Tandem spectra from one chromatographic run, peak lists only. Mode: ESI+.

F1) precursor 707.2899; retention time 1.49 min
Peak m/z | I
172.0580 | 0.051
228.0625 | 0.082
233.0763 | 0.079
265.0702 | 0.046
337.0997 | 0.116
365.1345 | 1.000
365.2004 | 0.063
366.1471 | 0.116
366.2408 | 0.056
387.1055 | 0.100
416.9135 | 0.064
454.0203 | 0.049
464.0475 | 0.057
479.0309 | 0.060
537.3210 | 0.087
589.8580 | 0.054
589.9913 | 0.046
594.8721 | 0.049

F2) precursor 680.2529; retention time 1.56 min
Peak m/z | I
337.1013 | 0.505
338.1066 | 0.107
365.0681 | 0.020
365.1347 | 1.000
366.1397 | 0.172
367.1443 | 0.042
493.5472 | 0.020

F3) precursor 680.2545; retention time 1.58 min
Peak m/z | I
337.1015 | 0.495
338.1063 | 0.132
365.1345 | 1.000
366.1323 | 0.193
367.1335 | 0.034

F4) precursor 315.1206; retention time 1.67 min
Peak m/z | I
84.9550 | 0.031
105.0285 | 1.000
105.0586 | 0.025
105.0742 | 0.024
106.0306 | 0.050
110.0167 | 0.037
147.9630 | 0.025
149.0562 | 0.952
150.0579 | 0.165
160.9910 | 0.023
162.0502 | 0.024
175.0177 | 0.024
187.0999 | 0.033
194.8765 | 0.029
198.0239 | 0.028
203.1136 | 0.037
248.9478 | 0.048
252.9250 | 0.024

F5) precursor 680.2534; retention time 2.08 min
Peak m/z | I
295.0871 | 0.022
315.3417 | 0.023
337.1011 | 0.451
337.2173 | 0.023
338.0769 | 0.027
338.1082 | 0.145
339.1133 | 0.023
345.1573 | 0.027
365.1342 | 1.000
366.1377 | 0.265
367.1418 | 0.042
419.1081 | 0.024
423.1435 | 0.021
560.1332 | 0.025
590.8658 | 0.020
616.8829 | 0.024

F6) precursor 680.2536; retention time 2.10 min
Peak m/z | I
125.0359 | 0.024
337.1019 | 0.504
338.1035 | 0.109
365.1342 | 1.000
366.1357 | 0.190

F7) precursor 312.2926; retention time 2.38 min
Peak m/z | I
95.0807 | 0.077
105.0007 | 0.074
105.0283 | 1.000
119.0205 | 0.078
149.0558 | 0.714
149.0981 | 0.067
154.8988 | 0.049
157.0132 | 0.064
179.8962 | 0.068
181.0364 | 0.062
182.0885 | 0.049
197.0437 | 0.065
198.0128 | 0.058
210.8856 | 0.067
220.0235 | 0.108
231.0425 | 0.067
238.8846 | 0.097
256.8927 | 0.060

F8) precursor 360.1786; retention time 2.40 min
Peak m/z | I
95.0846 | 0.061
105.0286 | 1.000
105.0519 | 0.046
106.0327 | 0.221
127.0406 | 0.059
136.0878 | 0.041
149.0538 | 0.045
163.0733 | 0.573
167.1274 | 0.046
189.9903 | 0.038
234.9024 | 0.052
251.0236 | 0.049
308.9447 | 0.041
324.2394 | 0.062
326.2224 | 0.039
331.2115 | 0.056
333.2439 | 0.073
344.4134 | 0.039

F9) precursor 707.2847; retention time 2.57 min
Peak m/z | I
181.0881 | 0.070
228.0680 | 0.063
241.0969 | 0.067
262.8844 | 0.058
304.1464 | 0.067
337.1001 | 0.141
355.9790 | 0.087
364.9583 | 0.063
365.1349 | 1.000
366.1333 | 0.207
410.1827 | 0.068
413.2713 | 0.061
479.1273 | 0.059
497.1332 | 0.060
510.4538 | 0.085
579.1583 | 0.060
601.3098 | 0.068
614.4985 | 0.082

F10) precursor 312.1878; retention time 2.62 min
Peak m/z | I
83.0440 | 0.070
105.0296 | 1.000
106.0323 | 0.069
115.0561 | 0.065
136.0558 | 0.064
137.1047 | 0.081
149.0560 | 0.813
151.0448 | 0.070
164.8949 | 0.063
178.0473 | 0.071
181.0655 | 0.084
192.9976 | 0.070
206.0535 | 0.070
211.0290 | 0.068
213.1187 | 0.066
250.9331 | 0.070
256.0443 | 0.095
295.1768 | 0.147

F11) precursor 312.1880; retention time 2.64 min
Peak m/z | I
77.0351 | 0.099
95.0149 | 0.066
105.0287 | 1.000
107.0688 | 0.073
121.0264 | 0.073
126.0792 | 0.085
138.0282 | 0.070
147.0719 | 0.066
149.0556 | 0.893
149.1126 | 0.097
153.1051 | 0.068
164.1218 | 0.136
181.0508 | 0.069
190.0453 | 0.079
220.8729 | 0.094
266.1875 | 0.069
273.1266 | 0.083
287.1400 | 0.084

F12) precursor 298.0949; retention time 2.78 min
Peak m/z | I
91.0472 | 0.097
97.0720 | 0.063
107.0558 | 0.070
119.0301 | 0.233
133.0705 | 0.062
134.0578 | 0.109
136.0576 | 1.000
138.0484 | 0.106
148.0853 | 0.065
164.1048 | 0.080
191.0713 | 0.068
198.1299 | 0.063
206.0401 | 0.084
234.0019 | 0.066
234.1452 | 0.081
251.0378 | 0.070
251.1730 | 0.070
252.0700 | 0.090

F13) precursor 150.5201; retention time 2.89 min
Peak m/z | I
91.0492 | 0.076
105.0296 | 0.310
107.0472 | 0.062
107.0679 | 0.067
117.0467 | 0.058
120.0756 | 0.065
122.0946 | 0.048
133.0812 | 0.055
134.0579 | 0.046
134.0914 | 0.388
135.0998 | 1.000
136.1047 | 0.050

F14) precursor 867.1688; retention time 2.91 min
Peak m/z | I
110.0564 | 0.072
205.1187 | 0.056
230.0401 | 0.076
306.0382 | 0.052
337.0582 | 0.059
375.1673 | 0.053
407.1227 | 0.055
453.0570 | 1.000
454.0676 | 0.256
471.0732 | 0.635
472.0710 | 0.123
490.2152 | 0.051
495.6740 | 0.059
500.9924 | 0.069
509.6895 | 0.051
523.6717 | 0.053
660.1099 | 0.078
673.1017 | 0.064

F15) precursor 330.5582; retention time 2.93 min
Peak m/z | I
105.0296 | 0.196
116.0443 | 0.031
149.0559 | 1.000
150.0594 | 0.059
162.0506 | 0.614
163.0541 | 0.103
208.0583 | 0.104
220.0233 | 0.040
236.0194 | 0.038
238.0353 | 0.030
246.0034 | 0.080
254.0323 | 0.068
256.0456 | 0.087
264.0177 | 0.160
265.0193 | 0.046
282.0241 | 0.329
283.0311 | 0.061
300.0355 | 0.146

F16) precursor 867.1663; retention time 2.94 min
Peak m/z | I
208.0567 | 0.085
230.0375 | 0.037
453.0585 | 1.000
454.0627 | 0.231
455.0627 | 0.044
456.0453 | 0.023
457.0531 | 0.020
471.0706 | 0.724
472.0716 | 0.126
660.1097 | 0.065

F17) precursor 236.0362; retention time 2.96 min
Peak m/z | I
119.0463 | 0.053
134.0550 | 0.170
144.0419 | 0.156
148.0348 | 0.060
162.0510 | 1.000
163.0548 | 0.191
174.0205 | 0.040
184.0036 | 0.078
192.0315 | 0.043
202.0151 | 0.103
206.0076 | 0.082
208.0225 | 0.060
208.0547 | 0.035
210.0405 | 0.080
220.0279 | 0.074
224.0239 | 0.147
225.0223 | 0.035
228.0458 | 0.066

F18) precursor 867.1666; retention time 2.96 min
Peak m/z | I
208.0604 | 0.025
453.0584 | 1.000
454.0623 | 0.207
455.0676 | 0.052
471.0692 | 0.562
472.0741 | 0.129
473.0721 | 0.032
660.1091 | 0.029

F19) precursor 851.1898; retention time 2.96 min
Peak m/z | I
230.0390 | 0.067
437.0807 | 1.000
438.0842 | 0.282
439.0789 | 0.161
440.0841 | 0.022
455.0929 | 0.058
456.0949 | 0.020
457.0879 | 0.030

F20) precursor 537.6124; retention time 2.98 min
Peak m/z | I
162.0510 | 0.596
163.0548 | 0.068
190.0474 | 0.411
191.0511 | 0.041
208.0574 | 0.927
209.0597 | 0.123
264.0163 | 0.049
282.0226 | 0.158
300.0344 | 0.055
337.1033 | 0.150
338.1051 | 0.044
437.0795 | 0.035
440.2566 | 0.042
453.0580 | 1.000
454.0644 | 0.250
455.0675 | 0.057
471.0693 | 0.622
472.0720 | 0.122

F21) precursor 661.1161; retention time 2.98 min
Peak m/z | I
116.0658 | 0.038
162.0515 | 0.047
190.0475 | 0.086
208.0593 | 0.138
246.0003 | 0.121
264.0158 | 0.095
265.0208 | 0.047
282.0263 | 0.647
283.0279 | 0.098
300.0367 | 0.179
366.1370 | 0.033
437.0765 | 0.042
453.0595 | 1.000
454.0625 | 0.362
455.0627 | 0.053
471.0733 | 0.677
472.0704 | 0.145
527.0228 | 0.048

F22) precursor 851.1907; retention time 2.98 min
Peak m/z | I
208.0589 | 0.025
230.0359 | 0.075
437.0810 | 1.000
438.0839 | 0.301
439.0812 | 0.165
440.0862 | 0.047
455.0894 | 0.048
457.0957 | 0.020

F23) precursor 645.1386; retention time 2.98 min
Peak m/z | I
149.0559 | 0.581
150.0605 | 0.067
162.0499 | 0.139
190.0429 | 0.123
208.0552 | 0.134
230.0383 | 0.129
300.0312 | 0.061
367.1052 | 0.056
385.1227 | 0.067
409.0870 | 0.058
411.1057 | 0.054
412.1065 | 0.057
437.0806 | 1.000
438.0846 | 0.364
439.0822 | 0.216
453.0578 | 0.090
454.0614 | 0.125
455.0912 | 0.067

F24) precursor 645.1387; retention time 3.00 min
Peak m/z | I
105.0324 | 0.049
149.0556 | 1.000
150.0587 | 0.173
179.0493 | 0.050
309.1229 | 0.046
315.1156 | 0.053
337.1019 | 0.076
365.1426 | 0.089
389.2229 | 0.048
411.6703 | 0.049
419.0581 | 0.056
435.1445 | 0.047
437.0477 | 0.055
437.0800 | 0.144
438.0866 | 0.121
438.1378 | 0.060
455.0885 | 0.058
499.1712 | 0.048

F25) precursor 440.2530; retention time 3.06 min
Peak m/z | I
84.0812 | 0.121
107.0458 | 0.361
112.1097 | 0.140
147.0395 | 0.226
182.0860 | 0.141
190.0870 | 0.218
217.0755 | 0.156
228.1033 | 0.140
245.1586 | 0.156
246.1072 | 0.473
247.1122 | 0.137
253.0853 | 0.246
352.1491 | 1.000
353.1580 | 0.128
369.1800 | 0.596
370.1773 | 0.229
423.2436 | 0.185
440.2506 | 0.417

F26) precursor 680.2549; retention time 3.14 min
Peak m/z | I
337.1028 | 0.431
338.1094 | 0.067
365.1329 | 1.000
365.2041 | 0.030
366.1367 | 0.267
367.1421 | 0.032

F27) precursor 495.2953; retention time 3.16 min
Peak m/z | I
112.1073 | 0.046
113.0675 | 0.065
155.1133 | 0.172
225.0867 | 0.108
253.0785 | 0.103
271.0957 | 0.091
337.1002 | 0.085
350.1436 | 0.039
350.1765 | 0.097
395.2261 | 0.048
421.2105 | 0.143
438.2359 | 0.041
452.2507 | 0.091
466.2661 | 0.367
467.2723 | 0.100
478.2679 | 0.125
479.2616 | 0.042
495.2950 | 1.000

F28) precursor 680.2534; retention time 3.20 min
Peak m/z | I
337.1029 | 0.402
338.1050 | 0.067
365.0864 | 0.021
365.1341 | 1.000
366.1352 | 0.200

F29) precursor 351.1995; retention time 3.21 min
Peak m/z | I
81.0394 | 0.052
114.0357 | 0.077
116.0681 | 0.071
123.0518 | 0.505
124.0467 | 0.085
135.0595 | 0.049
146.0578 | 0.073
160.0512 | 0.064
161.0387 | 0.050
162.0515 | 1.000
192.1013 | 0.074
220.0258 | 0.056
222.1325 | 0.079
223.0291 | 0.054
249.0944 | 0.068
250.0570 | 0.057
266.0269 | 0.090
284.0446 | 0.107

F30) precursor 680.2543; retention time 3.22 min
Peak m/z | I
337.1021 | 0.526
338.1054 | 0.135
365.1335 | 1.000
366.1380 | 0.274
367.1405 | 0.041

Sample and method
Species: Mus musculus
Acquired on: maXis
This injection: strain: C57BL/6NHsd; material: feces
Data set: Letrozole Treated Mice Fecal Metabolome
